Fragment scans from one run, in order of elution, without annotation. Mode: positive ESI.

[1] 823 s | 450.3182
strong (>30%): 450.317 360.322
medium (5-30%): 404.309 358.306
weak (<5%): 50.035

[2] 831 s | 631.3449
strong (>30%): 631.345 585.531
weak (<5%): 593.316 537.078 482.415 460.331 458.794 357.866 243.270 138.179 126.095 73.975 61.011 55.011

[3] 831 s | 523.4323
strong (>30%): 523.430
medium (5-30%): 439.344 371.094 314.730 268.298 259.981 259.957 229.264 167.860 145.036 130.123 62.934 52.083
weak (<5%): 73.083

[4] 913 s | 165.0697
strong (>30%): 165.069
weak (<5%): 147.080 147.044 137.095 137.059 123.080 123.043 119.085 109.100 109.064 95.048

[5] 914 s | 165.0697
strong (>30%): 165.069
weak (<5%): 147.080 147.044 137.095 137.060 123.080 123.044 119.085 109.101 109.065

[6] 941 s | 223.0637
strong (>30%): 223.061
medium (5-30%): 209.860 207.031 205.122 205.085 205.049 195.115 195.102 195.065 181.780 181.049 180.186 177.128 177.090 177.054 172.939 167.069 163.111 163.075 161.096 159.116 152.856 149.096 140.937 139.039 125.060 107.908 51.006

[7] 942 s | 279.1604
strong (>30%): 279.160 261.112 243.137 233.115 233.080 219.101 215.106 205.122 189.090 187.112 177.090 173.095 167.034 163.074 149.023
medium (5-30%): 261.147 261.075 205.085 205.049 201.091 191.106 165.868 161.096 145.101 92.053 87.121 81.025 79.916

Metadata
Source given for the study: environmental samples
MS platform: LTQ Orbitrap Elite
Preparation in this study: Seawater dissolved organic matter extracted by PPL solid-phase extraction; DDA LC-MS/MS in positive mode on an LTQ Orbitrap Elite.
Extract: PPL solid-phase extraction
Setting: coastal pier, diel sampling
Method: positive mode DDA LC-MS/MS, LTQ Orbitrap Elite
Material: seawater dissolved organic matter
Project: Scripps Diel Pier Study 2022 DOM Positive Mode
